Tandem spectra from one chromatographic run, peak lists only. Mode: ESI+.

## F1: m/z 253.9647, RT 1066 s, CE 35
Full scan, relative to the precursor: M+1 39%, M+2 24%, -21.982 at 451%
> (63.9307,54)
> (72.0059,54)
> (78.9316,60)
> (212.9383,999)
> (214.0576,702)
> (214.0700,104)
> (215.2548,75)
> (230.9487,982)
> (248.9466,721)
> (253.9650,139)

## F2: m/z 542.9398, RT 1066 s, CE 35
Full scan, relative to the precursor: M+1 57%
> (57.0838,310)
> (237.2574,333)
> (250.9794,688)
> (273.9950,320)
> (291.9597,999)
> (294.0441,339)
> (315.0811,324)
> (330.6851,312)
> (450.6588,329)
> (459.6835,356)

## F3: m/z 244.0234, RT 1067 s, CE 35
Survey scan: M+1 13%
> (100.0248,282)
> (118.0352,250)
> (179.9814,436)
> (197.9920,999)
> (202.9970,179)
> (215.9568,172)
> (221.0084,139)
> (226.1802,192)
> (233.9672,259)
> (238.9729,244)

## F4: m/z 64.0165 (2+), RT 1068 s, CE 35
> (69.2125,588)
> (72.2418,999)
> (72.2442,838)

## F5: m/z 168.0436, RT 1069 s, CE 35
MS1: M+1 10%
> (84.0119,74)
> (102.0223,814)
> (120.0327,594)
> (122.0119,320)
> (140.0223,152)
> (143.0484,49)
> (145.0277,999)
> (163.0202,70)
> (163.0382,349)
> (168.0435,93)

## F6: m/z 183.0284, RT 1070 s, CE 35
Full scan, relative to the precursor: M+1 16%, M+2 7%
> (110.0715,22)
> (118.9861,34)
> (135.9996,42)
> (136.9963,791)
> (153.0096,32)
> (154.0102,52)
> (155.0068,999)
> (160.0122,317)
> (178.0227,509)
> (183.0281,32)

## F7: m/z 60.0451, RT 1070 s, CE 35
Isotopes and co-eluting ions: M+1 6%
> (60.0452,999)
> (60.0582,176)
> (60.0645,517)

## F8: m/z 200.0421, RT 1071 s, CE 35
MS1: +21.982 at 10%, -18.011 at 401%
> (136.0000,478)
> (150.9763,340)
> (152.9741,196)
> (153.0095,145)
> (154.0103,703)
> (159.0156,659)
> (176.9803,319)
> (177.0263,999)
> (182.0322,149)
> (194.9866,858)

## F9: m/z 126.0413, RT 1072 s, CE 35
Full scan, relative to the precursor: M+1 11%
> (84.9602,195)
> (85.0514,239)
> (101.0254,960)
> (102.0223,999)
> (103.0256,772)
> (119.0357,712)
> (120.0143,187)
> (120.0328,671)
> (121.0150,948)
> (121.0360,536)

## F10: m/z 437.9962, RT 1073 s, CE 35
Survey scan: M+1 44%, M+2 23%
> (127.1004,263)
> (127.1056,208)
> (251.9808,292)
> (274.9600,999)
> (301.9767,237)
> (301.9936,410)
> (322.0915,210)
> (338.3658,228)
> (379.2099,273)
> (388.8821,273)

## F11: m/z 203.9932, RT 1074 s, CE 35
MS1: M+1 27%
> (101.0256,59)
> (119.0358,48)
> (136.9878,67)
> (154.9980,999)
> (160.0038,67)
> (173.0087,320)
> (178.0141,707)
> (180.9831,32)
> (197.9919,28)
> (198.9920,58)

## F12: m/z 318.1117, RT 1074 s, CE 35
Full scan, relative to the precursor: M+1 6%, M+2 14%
> (230.0332,145)
> (248.0438,517)
> (254.0331,256)
> (270.0643,204)
> (272.0434,166)
> (272.0802,186)
> (288.0747,172)
> (290.0905,859)
> (295.0960,824)
> (313.1065,999)

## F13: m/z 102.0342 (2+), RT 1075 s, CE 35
> (56.9656,192)
> (60.9584,471)
> (67.5106,54)
> (74.0607,121)
> (74.0971,123)
> (76.5157,59)
> (79.0185,182)
> (88.0237,177)
> (97.0080,999)
> (120.0237,207)

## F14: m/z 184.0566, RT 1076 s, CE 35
> (117.0512,309)
> (135.0616,242)
> (136.0455,222)
> (136.9964,307)
> (137.9974,999)
> (155.0069,377)
> (156.0079,994)
> (161.0134,290)
> (161.0408,418)
> (179.0239,479)

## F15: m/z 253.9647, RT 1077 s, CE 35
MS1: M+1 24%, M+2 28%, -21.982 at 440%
> (84.9909,48)
> (119.1213,51)
> (131.9770,41)
> (141.9544,56)
> (212.9384,959)
> (219.2455,191)
> (223.8424,59)
> (230.9487,999)
> (248.9466,658)
> (253.9652,153)

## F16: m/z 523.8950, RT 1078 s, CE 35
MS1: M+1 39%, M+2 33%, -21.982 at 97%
> (55.0540,263)
> (63.9575,260)
> (130.0795,300)
> (272.9620,999)
> (273.2413,288)
> (297.7595,248)
> (298.9404,289)
> (323.2867,263)
> (332.0378,304)
> (475.8414,257)

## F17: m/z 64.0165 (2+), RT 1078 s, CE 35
> (69.7331,786)
> (72.7332,999)
> (72.8052,957)
> (74.0681,805)
> (75.9388,822)
> (79.3294,855)
> (79.4226,891)
> (93.6436,844)
> (95.6898,852)
> (124.8128,835)

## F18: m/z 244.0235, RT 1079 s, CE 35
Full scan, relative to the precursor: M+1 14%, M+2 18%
> (100.0248,396)
> (118.0353,323)
> (179.9814,248)
> (197.9921,999)
> (215.9565,312)
> (215.9870,149)
> (221.0078,191)
> (226.1808,199)
> (233.9673,275)
> (238.9723,177)

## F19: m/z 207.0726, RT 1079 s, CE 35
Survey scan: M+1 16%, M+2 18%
> (100.0250,263)
> (118.0355,219)
> (143.0302,999)
> (161.0405,370)
> (193.8669,194)

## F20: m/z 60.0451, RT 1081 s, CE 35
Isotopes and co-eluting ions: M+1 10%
> (60.0451,999)
> (60.0582,147)
> (60.0645,461)

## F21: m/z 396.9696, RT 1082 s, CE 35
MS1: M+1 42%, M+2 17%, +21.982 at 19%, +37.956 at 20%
> (192.9893,639)
> (203.9353,311)
> (211.0003,539)
> (213.0083,236)
> (216.0051,519)
> (218.7844,999)
> (234.0161,440)
> (301.9809,298)
> (370.9000,355)
> (379.2333,235)

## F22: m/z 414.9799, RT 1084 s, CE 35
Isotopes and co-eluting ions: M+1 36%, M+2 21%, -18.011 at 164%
> (66.9996,204)
> (74.0528,223)
> (106.8725,201)
> (119.0857,646)
> (208.8307,207)
> (251.9807,999)
> (274.9613,286)
> (274.9969,276)
> (275.1311,213)
> (292.9572,249)

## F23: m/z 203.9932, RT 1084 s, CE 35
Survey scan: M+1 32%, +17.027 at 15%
> (101.0255,46)
> (119.0361,48)
> (136.9879,65)
> (154.9980,999)
> (160.0033,52)
> (173.0086,265)
> (178.0139,605)
> (180.9087,41)
> (198.9926,64)
> (201.0304,33)

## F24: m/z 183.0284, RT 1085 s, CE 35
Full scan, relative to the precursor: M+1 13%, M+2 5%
> (118.9862,34)
> (134.9990,29)
> (135.9998,36)
> (136.9964,818)
> (153.0094,25)
> (154.0102,49)
> (155.0068,999)
> (160.0123,284)
> (178.0228,494)
> (183.0282,30)

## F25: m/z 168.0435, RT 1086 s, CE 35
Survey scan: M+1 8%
> (84.0119,67)
> (102.0223,865)
> (120.0327,712)
> (122.0119,356)
> (125.0381,70)
> (140.0222,171)
> (143.0484,59)
> (145.0277,999)
> (163.0382,376)
> (168.0436,98)

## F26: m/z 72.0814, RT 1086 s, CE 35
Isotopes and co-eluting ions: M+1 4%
> (55.0550,156)
> (56.0502,8)
> (57.0581,50)
> (72.0814,999)

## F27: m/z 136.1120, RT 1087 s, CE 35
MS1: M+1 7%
> (121.0887,16)
> (136.1121,999)

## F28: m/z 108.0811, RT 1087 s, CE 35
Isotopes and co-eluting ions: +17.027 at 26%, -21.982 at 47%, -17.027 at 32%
> (54.5695,22)
> (59.4841,23)
> (64.8175,24)
> (66.5021,27)
> (69.2133,28)
> (72.2726,28)
> (75.1740,25)
> (81.1952,23)
> (103.5004,24)
> (108.0811,999)

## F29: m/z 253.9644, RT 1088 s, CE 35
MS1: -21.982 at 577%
> (50.0471,38)
> (72.1046,50)
> (88.9526,43)
> (134.0858,45)
> (212.9383,860)
> (221.1288,99)
> (230.9488,999)
> (248.9469,562)
> (253.9648,136)

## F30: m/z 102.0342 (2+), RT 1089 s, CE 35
> (56.9656,202)
> (60.9584,500)
> (67.5105,76)
> (74.0608,128)
> (74.0971,123)
> (78.9976,102)
> (79.0185,231)
> (88.0238,146)
> (97.0081,999)
> (120.0238,219)

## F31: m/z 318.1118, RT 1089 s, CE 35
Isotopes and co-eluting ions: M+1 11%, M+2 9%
> (230.0330,115)
> (248.0437,447)
> (254.0331,204)
> (270.0644,193)
> (272.0439,130)
> (272.0799,123)
> (288.0746,169)
> (290.0904,713)
> (295.0958,704)
> (313.1062,999)

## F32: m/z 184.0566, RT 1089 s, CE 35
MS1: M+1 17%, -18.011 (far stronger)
> (117.0511,273)
> (118.0352,224)
> (135.0615,255)
> (136.9964,306)
> (137.9974,774)
> (155.0068,429)
> (156.0078,999)
> (161.0133,330)
> (161.0407,442)
> (179.0238,499)

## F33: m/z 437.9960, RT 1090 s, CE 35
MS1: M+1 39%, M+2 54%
> (206.1702,170)
> (219.2598,618)
> (254.9370,170)
> (264.1595,178)
> (272.1610,167)
> (274.9594,999)
> (274.9964,191)
> (294.9328,165)
> (301.9864,174)
> (379.1224,187)

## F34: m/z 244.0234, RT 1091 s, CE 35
> (100.0247,416)
> (118.0352,377)
> (179.9815,547)
> (197.9925,999)
> (202.9965,200)
> (215.9564,289)
> (216.0869,550)
> (216.0996,214)
> (233.9669,296)
> (238.9727,211)

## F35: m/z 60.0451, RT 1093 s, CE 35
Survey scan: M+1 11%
> (60.0451,999)
> (60.0581,153)
> (60.0644,445)

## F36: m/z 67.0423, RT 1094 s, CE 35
> (57.4988,457)
> (67.0423,999)

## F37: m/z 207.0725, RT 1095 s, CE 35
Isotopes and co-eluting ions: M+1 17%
> (68.0903,163)
> (100.0248,421)
> (120.0146,139)
> (143.0300,999)
> (151.1669,174)
> (161.0409,289)
> (168.8695,154)
> (174.0087,141)
> (198.9713,254)

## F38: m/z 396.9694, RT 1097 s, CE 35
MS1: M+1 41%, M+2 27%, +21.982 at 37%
> (72.0393,344)
> (192.9895,999)
> (210.9998,862)
> (216.0052,933)
> (234.0158,580)
> (239.0209,422)
> (301.9774,385)
> (352.8518,380)
> (370.8987,645)
> (391.1386,352)

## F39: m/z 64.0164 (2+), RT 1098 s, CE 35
> (52.4011,661)
> (55.4669,708)
> (61.2608,999)
> (74.3167,659)
> (82.8936,727)
> (97.2059,705)
> (103.6939,712)

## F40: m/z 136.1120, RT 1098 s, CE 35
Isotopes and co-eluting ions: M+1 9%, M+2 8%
> (121.0887,17)
> (136.1120,999)

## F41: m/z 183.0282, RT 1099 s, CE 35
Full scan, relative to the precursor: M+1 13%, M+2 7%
> (118.9861,27)
> (134.9990,37)
> (135.9998,34)
> (136.9963,772)
> (153.0096,36)
> (154.0103,48)
> (155.0068,999)
> (160.0122,308)
> (178.0228,461)
> (183.0283,28)

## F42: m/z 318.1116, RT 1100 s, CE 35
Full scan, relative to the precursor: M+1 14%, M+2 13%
> (230.0333,132)
> (248.0438,452)
> (254.0333,255)
> (270.0646,168)
> (272.0442,151)
> (272.0799,147)
> (288.0750,171)
> (290.0905,749)
> (295.0960,741)
> (313.1066,999)

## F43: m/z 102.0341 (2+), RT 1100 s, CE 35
> (56.9656,200)
> (60.9584,468)
> (67.5106,87)
> (74.0607,138)
> (74.0971,114)
> (78.9976,68)
> (79.0185,203)
> (88.0238,136)
> (97.0081,999)
> (120.0238,203)

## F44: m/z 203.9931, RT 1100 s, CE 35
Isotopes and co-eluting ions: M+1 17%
> (119.0356,45)
> (136.9873,62)
> (154.9981,999)
> (160.0035,30)
> (173.0087,324)
> (178.0141,585)
> (180.9089,27)
> (180.9827,24)
> (196.0249,25)
> (198.9923,47)

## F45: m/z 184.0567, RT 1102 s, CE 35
> (117.0511,286)
> (118.0352,228)
> (135.0615,245)
> (136.9964,308)
> (137.9974,865)
> (155.0069,390)
> (156.0077,999)
> (161.0133,320)
> (161.0408,425)
> (179.0238,491)

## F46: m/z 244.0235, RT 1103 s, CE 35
> (100.0245,231)
> (118.0351,325)
> (179.9812,220)
> (197.9924,999)
> (202.9976,179)
> (215.9565,276)
> (215.9863,170)
> (221.0082,241)
> (233.9667,353)
> (238.9727,184)

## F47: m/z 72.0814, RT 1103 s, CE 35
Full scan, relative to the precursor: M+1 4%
> (53.0394,5)
> (55.0550,153)
> (56.0502,6)
> (57.0581,55)
> (72.0815,999)

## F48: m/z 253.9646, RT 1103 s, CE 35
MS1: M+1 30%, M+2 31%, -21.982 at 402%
> (51.0527,48)
> (199.9896,46)
> (212.9383,950)
> (230.9487,999)
> (248.9467,645)
> (253.9643,183)

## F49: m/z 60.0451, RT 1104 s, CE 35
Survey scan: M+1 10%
> (60.0451,999)
> (60.0581,127)
> (60.0645,375)

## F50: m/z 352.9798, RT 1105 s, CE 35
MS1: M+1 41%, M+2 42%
> (71.9717,132)
> (97.9088,149)
> (192.9895,781)
> (210.9996,999)
> (216.0053,783)
> (234.0161,792)
> (235.2456,141)
> (239.0212,397)
> (280.3015,128)
> (326.8856,157)

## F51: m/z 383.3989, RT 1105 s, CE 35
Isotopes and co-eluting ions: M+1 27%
> (52.9715,216)
> (165.8074,253)
> (190.1048,226)
> (193.1335,232)
> (248.9464,328)
> (266.9580,636)
> (267.9577,469)
> (290.9241,298)
> (301.9804,999)
> (308.9351,346)

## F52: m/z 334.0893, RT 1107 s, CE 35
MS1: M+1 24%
> (121.0080,66)
> (214.1447,625)
> (214.1577,219)
> (242.8797,81)
> (286.0420,107)
> (288.0574,999)
> (301.9803,245)
> (306.0679,837)
> (310.9146,66)
> (311.0730,115)

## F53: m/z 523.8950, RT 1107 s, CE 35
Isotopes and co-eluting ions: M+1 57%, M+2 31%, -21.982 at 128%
> (101.9300,218)
> (103.0962,225)
> (129.9391,216)
> (227.0368,205)
> (272.9621,999)
> (312.1676,234)
> (369.3448,211)
> (412.8141,214)

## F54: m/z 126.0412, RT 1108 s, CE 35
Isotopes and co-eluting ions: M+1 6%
> (85.0513,181)
> (100.0248,145)
> (101.0255,910)
> (102.0222,844)
> (103.0256,627)
> (119.0359,606)
> (120.0328,557)
> (121.0151,999)
> (121.0361,578)
> (124.0414,167)

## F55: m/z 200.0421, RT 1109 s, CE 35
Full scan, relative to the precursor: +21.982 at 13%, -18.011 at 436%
> (135.9995,440)
> (150.9764,250)
> (152.9740,169)
> (153.0096,135)
> (154.0103,462)
> (159.0157,574)
> (176.9803,301)
> (177.0262,999)
> (194.9865,579)
> (200.0427,118)

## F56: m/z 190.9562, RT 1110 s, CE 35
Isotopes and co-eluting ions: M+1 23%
> (50.9350,38)
> (82.9355,41)
> (84.0812,71)
> (117.0740,37)
> (190.9563,999)

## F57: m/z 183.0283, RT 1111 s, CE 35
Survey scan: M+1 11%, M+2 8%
> (118.9861,33)
> (134.9990,24)
> (135.9997,43)
> (136.9964,796)
> (153.0093,37)
> (154.0101,47)
> (155.0068,999)
> (160.0123,314)
> (178.0228,473)
> (183.0282,31)

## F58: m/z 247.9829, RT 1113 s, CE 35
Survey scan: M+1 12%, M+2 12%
> (154.9981,872)
> (160.0034,57)
> (173.0085,249)
> (178.0141,999)
> (196.0245,64)
> (198.9882,124)
> (203.9938,83)
> (206.9344,163)
> (224.9441,194)
> (242.9541,55)

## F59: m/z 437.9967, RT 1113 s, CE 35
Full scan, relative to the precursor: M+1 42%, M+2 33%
> (121.8405,143)
> (179.8933,156)
> (243.8253,133)
> (251.9798,202)
> (274.9593,999)
> (274.9965,178)
> (301.9874,304)
> (379.1812,227)
> (405.0644,148)
> (415.0022,153)

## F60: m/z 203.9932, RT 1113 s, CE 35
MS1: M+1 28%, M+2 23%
> (101.0255,30)
> (136.9878,78)
> (154.9981,999)
> (160.0038,39)
> (173.0087,305)
> (178.0141,625)
> (180.9092,68)
> (180.9768,35)
> (198.9200,38)
> (198.9873,36)

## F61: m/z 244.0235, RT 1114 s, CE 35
> (100.0246,279)
> (118.0352,277)
> (127.0682,162)
> (179.9811,415)
> (197.9923,999)
> (215.9565,243)
> (215.9861,188)
> (215.9964,193)
> (226.1797,209)
> (238.9725,211)

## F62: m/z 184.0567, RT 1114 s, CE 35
> (117.0511,297)
> (135.0615,247)
> (136.0455,211)
> (136.9962,297)
> (137.9973,902)
> (155.0067,441)
> (156.0077,999)
> (161.0134,288)
> (161.0406,454)
> (179.0238,439)

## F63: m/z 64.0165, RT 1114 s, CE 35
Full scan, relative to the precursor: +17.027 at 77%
> (52.1770,677)
> (54.8352,659)
> (60.0464,748)
> (64.0190,999)

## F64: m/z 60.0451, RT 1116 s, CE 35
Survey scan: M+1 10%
> (60.0451,999)
> (60.0645,302)

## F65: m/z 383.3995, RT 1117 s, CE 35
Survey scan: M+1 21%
> (59.0811,84)
> (99.8872,94)
> (214.8793,999)
> (266.9580,234)
> (267.9591,129)
> (290.9255,177)
> (301.9864,389)
> (304.9171,91)
> (308.9360,144)
> (349.4010,121)

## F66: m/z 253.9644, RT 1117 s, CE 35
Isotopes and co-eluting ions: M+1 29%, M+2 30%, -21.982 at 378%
> (98.0036,36)
> (212.9382,999)
> (230.9486,943)
> (248.9468,551)
> (253.9648,131)

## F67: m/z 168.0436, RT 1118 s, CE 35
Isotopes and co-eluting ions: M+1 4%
> (84.0118,67)
> (102.0223,873)
> (120.0327,677)
> (122.0119,295)
> (125.0379,49)
> (140.0222,151)
> (143.0485,59)
> (145.0277,999)
> (163.0382,342)
> (168.0436,120)

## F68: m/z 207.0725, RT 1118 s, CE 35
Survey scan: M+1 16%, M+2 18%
> (69.0919,248)
> (72.0199,172)
> (100.0248,520)
> (104.0753,132)
> (143.0302,999)
> (144.1322,177)
> (161.0408,272)
> (172.1290,156)
> (198.9715,357)

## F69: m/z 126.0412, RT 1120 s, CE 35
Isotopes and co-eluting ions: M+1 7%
> (85.0514,254)
> (101.0253,970)
> (102.0223,928)
> (103.0192,176)
> (103.0256,910)
> (119.0357,746)
> (120.0141,142)
> (120.0325,754)
> (121.0152,999)
> (121.0359,666)

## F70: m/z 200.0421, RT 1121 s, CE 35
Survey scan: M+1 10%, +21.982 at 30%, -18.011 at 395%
> (135.9997,535)
> (150.9764,282)
> (152.9741,128)
> (154.0103,659)
> (159.0157,603)
> (168.9868,130)
> (176.9801,374)
> (176.9884,124)
> (177.0262,999)
> (194.9870,774)

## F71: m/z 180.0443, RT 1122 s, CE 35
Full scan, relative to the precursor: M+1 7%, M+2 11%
> (116.9885,63)
> (134.9989,940)
> (153.0094,999)
> (158.0148,341)
> (176.0253,519)

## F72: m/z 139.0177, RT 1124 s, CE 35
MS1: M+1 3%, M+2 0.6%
> (56.9655,999)
> (69.0940,88)
> (97.9915,243)
> (102.9496,97)
> (116.0021,188)
> (125.0475,91)
> (134.0124,236)

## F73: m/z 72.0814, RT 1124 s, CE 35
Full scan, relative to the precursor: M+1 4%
> (55.0550,160)
> (57.0581,49)
> (72.0815,999)

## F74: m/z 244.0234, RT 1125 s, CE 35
> (100.0248,699)
> (118.0352,265)
> (179.9814,408)
> (197.9923,999)
> (202.9962,260)
> (215.9557,419)
> (215.9858,240)
> (215.9964,227)
> (226.1798,449)
> (233.9666,327)

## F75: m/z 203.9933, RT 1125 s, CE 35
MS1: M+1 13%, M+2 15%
> (101.0255,26)
> (136.9875,68)
> (154.9980,999)
> (160.0032,56)
> (173.0086,275)
> (178.0140,612)
> (180.9087,32)
> (196.0248,43)
> (198.9881,35)
> (201.0296,29)

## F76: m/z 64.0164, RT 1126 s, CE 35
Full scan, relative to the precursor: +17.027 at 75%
> (51.8393,768)
> (54.4072,999)
> (64.0189,907)

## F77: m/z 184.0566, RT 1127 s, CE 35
> (117.0511,395)
> (135.0616,312)
> (136.0454,262)
> (136.9964,350)
> (137.9974,999)
> (155.0067,410)
> (156.0078,987)
> (161.0132,330)
> (161.0407,525)
> (179.0238,540)

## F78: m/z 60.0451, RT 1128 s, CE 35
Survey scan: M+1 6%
> (60.0451,999)
> (60.0645,255)

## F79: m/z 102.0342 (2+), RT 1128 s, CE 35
> (56.9655,130)
> (60.9584,484)
> (67.5105,53)
> (74.0607,110)
> (74.0971,117)
> (78.9976,78)
> (79.0184,189)
> (88.0237,105)
> (97.0080,999)
> (120.0238,222)

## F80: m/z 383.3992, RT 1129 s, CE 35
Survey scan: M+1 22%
> (217.2028,999)
> (264.9246,219)
> (266.9570,724)
> (290.9254,266)
> (308.9355,265)

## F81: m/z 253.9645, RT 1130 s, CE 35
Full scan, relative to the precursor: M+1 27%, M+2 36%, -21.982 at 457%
> (78.8759,57)
> (212.9383,961)
> (230.9486,999)
> (246.8556,50)
> (248.9463,634)
> (253.9644,178)

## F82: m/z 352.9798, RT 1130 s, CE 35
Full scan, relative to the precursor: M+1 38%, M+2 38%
> (55.0346,125)
> (63.0714,146)
> (79.9715,114)
> (192.9894,999)
> (210.9998,703)
> (216.0052,785)
> (234.0155,441)
> (239.0210,364)
> (347.3979,144)

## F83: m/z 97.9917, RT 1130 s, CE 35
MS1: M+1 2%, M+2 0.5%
> (56.9656,999)

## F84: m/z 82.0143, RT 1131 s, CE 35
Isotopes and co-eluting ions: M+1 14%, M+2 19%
> (56.9656,36)
> (58.9986,47)
> (62.0245,45)
> (71.0298,999)
> (77.0091,76)
> (80.0350,177)
> (82.0144,71)

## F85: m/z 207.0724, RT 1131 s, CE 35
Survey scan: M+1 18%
> (63.9363,155)
> (100.0247,522)
> (118.0351,245)
> (143.0300,999)
> (161.0405,385)
> (198.9705,407)

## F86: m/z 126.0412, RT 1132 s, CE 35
> (85.0515,239)
> (101.0254,755)
> (102.0223,771)
> (103.0193,165)
> (103.0256,577)
> (119.0357,507)
> (120.0145,191)
> (120.0326,649)
> (121.0150,999)
> (121.0360,558)

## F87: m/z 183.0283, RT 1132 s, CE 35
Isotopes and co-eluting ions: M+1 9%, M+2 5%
> (118.9861,35)
> (135.9997,35)
> (136.9963,834)
> (153.0094,33)
> (154.0100,53)
> (155.0067,999)
> (160.0122,310)
> (178.0227,510)
> (183.0283,34)

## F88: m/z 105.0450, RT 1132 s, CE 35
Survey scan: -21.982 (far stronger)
> (52.0207,765)
> (57.0385,776)
> (78.8733,793)
> (95.0495,999)

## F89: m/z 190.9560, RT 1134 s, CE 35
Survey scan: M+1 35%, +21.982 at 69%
> (69.9549,54)
> (84.0814,59)
> (105.0102,54)
> (105.1199,47)
> (117.0744,91)
> (180.9049,49)
> (190.9563,999)

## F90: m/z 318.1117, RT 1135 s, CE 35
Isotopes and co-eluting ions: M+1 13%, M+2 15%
> (214.8811,156)
> (248.0437,470)
> (254.0330,237)
> (270.0646,186)
> (272.0439,179)
> (272.0799,163)
> (288.0751,164)
> (290.0905,812)
> (295.0959,720)
> (313.1065,999)

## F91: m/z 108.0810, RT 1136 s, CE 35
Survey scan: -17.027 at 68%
> (54.9879,21)
> (63.0002,25)
> (67.0548,27)
> (68.9184,24)
> (71.9084,30)
> (80.8921,24)
> (100.0589,26)
> (108.0810,999)

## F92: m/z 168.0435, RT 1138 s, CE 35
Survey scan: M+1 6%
> (84.0119,68)
> (102.0222,833)
> (120.0326,671)
> (122.0119,303)
> (125.0380,55)
> (140.0223,175)
> (145.0276,999)
> (163.0202,53)
> (163.0381,316)
> (168.0435,103)

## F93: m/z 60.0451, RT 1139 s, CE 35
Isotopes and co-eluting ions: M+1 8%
> (60.0451,999)
> (60.0644,224)

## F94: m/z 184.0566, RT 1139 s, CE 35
> (117.0510,402)
> (118.0350,256)
> (135.0614,256)
> (136.9964,283)
> (137.9973,919)
> (155.0067,370)
> (156.0077,999)
> (161.0133,312)
> (161.0406,466)
> (179.0238,450)

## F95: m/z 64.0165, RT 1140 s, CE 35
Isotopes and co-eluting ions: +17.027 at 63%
> (52.1495,999)
> (57.2655,837)

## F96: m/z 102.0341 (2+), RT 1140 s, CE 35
> (56.9656,158)
> (60.9584,472)
> (67.5105,46)
> (74.0607,103)
> (74.0971,137)
> (78.9977,88)
> (79.0185,203)
> (88.0238,117)
> (97.0081,999)
> (120.0237,239)

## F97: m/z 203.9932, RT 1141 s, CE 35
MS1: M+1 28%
> (136.9876,79)
> (154.9980,999)
> (160.0036,41)
> (173.0087,264)
> (178.0140,634)
> (180.9092,36)
> (180.9772,29)
> (196.0252,31)
> (198.9196,37)
> (201.0302,27)

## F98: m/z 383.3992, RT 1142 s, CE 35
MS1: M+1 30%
> (158.9948,88)
> (214.0507,220)
> (214.0636,999)
> (266.9574,362)
> (267.9589,140)
> (271.8921,111)
> (290.9256,148)
> (308.9352,151)
> (349.9594,88)
> (379.7518,111)

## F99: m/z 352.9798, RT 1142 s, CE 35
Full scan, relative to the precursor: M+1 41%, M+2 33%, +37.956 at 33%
> (107.8619,122)
> (130.9881,122)
> (192.9892,999)
> (210.9998,704)
> (216.0055,758)
> (228.8712,115)
> (234.0158,554)
> (239.0214,242)
> (297.3549,137)
> (326.8864,183)

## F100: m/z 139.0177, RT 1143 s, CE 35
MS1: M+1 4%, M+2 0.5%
> (56.9655,999)
> (59.9822,99)
> (97.9918,245)
> (100.0267,109)
> (116.0020,262)
> (134.0122,185)

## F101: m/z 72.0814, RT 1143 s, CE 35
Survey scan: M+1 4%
> (55.0550,159)
> (57.0581,57)
> (72.0814,999)

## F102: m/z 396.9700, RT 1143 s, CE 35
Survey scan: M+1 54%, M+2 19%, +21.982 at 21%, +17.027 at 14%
> (64.0322,410)
> (82.9367,372)
> (127.0628,360)
> (192.9894,880)
> (211.0002,961)
> (216.0053,999)
> (234.0150,808)
> (326.8859,380)
> (370.8984,563)
> (377.8788,384)

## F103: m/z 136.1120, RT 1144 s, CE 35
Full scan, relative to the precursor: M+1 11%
> (121.0888,17)
> (136.1121,999)

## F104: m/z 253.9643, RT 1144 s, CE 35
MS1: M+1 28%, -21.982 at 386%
> (57.0705,49)
> (69.9976,47)
> (123.0625,45)
> (165.9208,64)
> (192.8834,60)
> (212.9382,999)
> (218.0787,218)
> (230.9487,955)
> (248.9463,578)
> (253.9653,79)

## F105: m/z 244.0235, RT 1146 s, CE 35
> (100.0247,433)
> (118.0352,418)
> (179.9809,454)
> (197.9926,999)
> (215.9563,310)
> (215.9858,355)
> (215.9961,251)
> (220.9343,410)
> (226.1794,303)
> (233.9672,244)

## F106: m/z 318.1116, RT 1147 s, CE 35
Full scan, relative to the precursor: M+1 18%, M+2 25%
> (248.0436,488)
> (254.0327,248)
> (270.0638,176)
> (272.0436,139)
> (272.0796,147)
> (288.0749,156)
> (290.0904,715)
> (295.0957,771)
> (313.1063,999)
> (318.1116,128)

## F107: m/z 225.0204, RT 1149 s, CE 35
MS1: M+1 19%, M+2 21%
> (96.0813,136)
> (116.9887,33)
> (134.9989,597)
> (153.0094,609)
> (158.0149,634)
> (176.0254,999)
> (179.0053,77)
> (181.0308,98)
> (199.0414,100)
> (208.1807,85)

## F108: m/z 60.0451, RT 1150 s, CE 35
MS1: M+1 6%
> (60.0451,999)
> (60.0645,172)

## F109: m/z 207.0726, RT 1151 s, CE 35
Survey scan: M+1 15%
> (52.9312,152)
> (100.0248,333)
> (118.0350,237)
> (143.0302,999)
> (160.9957,172)
> (161.0407,372)
> (166.0468,189)
> (179.0061,168)
> (198.9712,321)
> (202.0218,154)

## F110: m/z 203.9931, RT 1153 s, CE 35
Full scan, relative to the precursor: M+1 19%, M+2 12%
> (101.0253,32)
> (136.9874,51)
> (154.9981,999)
> (160.0038,47)
> (173.0088,272)
> (178.0141,649)
> (180.9088,55)
> (196.0245,35)
> (198.9917,38)
> (201.0298,29)

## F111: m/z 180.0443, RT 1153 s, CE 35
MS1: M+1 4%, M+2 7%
> (116.9886,56)
> (134.9989,934)
> (153.0094,999)
> (158.0149,330)
> (176.0254,494)

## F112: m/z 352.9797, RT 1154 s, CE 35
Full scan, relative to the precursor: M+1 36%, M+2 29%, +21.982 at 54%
> (75.9919,137)
> (111.8653,122)
> (127.0775,132)
> (192.9895,999)
> (210.9994,765)
> (216.0052,725)
> (216.0864,608)
> (216.0991,297)
> (234.0158,630)
> (239.0219,273)

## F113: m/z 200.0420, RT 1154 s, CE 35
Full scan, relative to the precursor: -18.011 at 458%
> (74.0970,126)
> (132.9659,144)
> (135.9996,448)
> (150.9768,299)
> (152.9739,138)
> (154.0103,646)
> (159.0158,457)
> (176.9805,313)
> (177.0264,999)
> (194.9872,632)

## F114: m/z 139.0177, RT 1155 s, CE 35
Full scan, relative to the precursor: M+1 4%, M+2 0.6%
> (56.9655,999)
> (70.0375,132)
> (83.1041,162)
> (97.9918,217)
> (100.0554,127)
> (116.0021,189)
> (134.0127,173)

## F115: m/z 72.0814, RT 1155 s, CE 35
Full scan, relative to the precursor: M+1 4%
> (55.0550,170)
> (56.0502,5)
> (57.0581,62)
> (72.0815,999)

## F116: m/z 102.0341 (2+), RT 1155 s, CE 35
> (56.9655,151)
> (60.9584,490)
> (67.5105,63)
> (74.0607,135)
> (74.0970,117)
> (78.9976,69)
> (79.0184,146)
> (88.0237,105)
> (97.0080,999)
> (120.0237,240)

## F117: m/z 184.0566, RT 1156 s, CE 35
> (117.0510,326)
> (118.0351,255)
> (136.0455,247)
> (136.9963,242)
> (137.9973,996)
> (155.0068,499)
> (156.0077,999)
> (161.0134,290)
> (161.0407,506)
> (179.0237,490)

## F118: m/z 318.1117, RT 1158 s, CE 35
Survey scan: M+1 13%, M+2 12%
> (215.0522,172)
> (248.0437,445)
> (254.0334,229)
> (270.0644,206)
> (272.0435,154)
> (272.0799,205)
> (288.0750,162)
> (290.0905,752)
> (295.0960,753)
> (313.1065,999)

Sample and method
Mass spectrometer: Q Exactive
Study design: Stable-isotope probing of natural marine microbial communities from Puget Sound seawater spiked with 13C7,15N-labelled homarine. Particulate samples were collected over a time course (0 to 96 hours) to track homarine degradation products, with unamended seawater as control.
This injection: treatment: 13C7,15N-labelled homarine; time: 0 hours; latitude and longitude as deposited: 48.15 N, 123.01 W; material: marine particulate matter on filter; setting: Puget Sound seawater, 8 m depth, summer; method: HILIC positive mode DDA; dose: 90 nM
Study: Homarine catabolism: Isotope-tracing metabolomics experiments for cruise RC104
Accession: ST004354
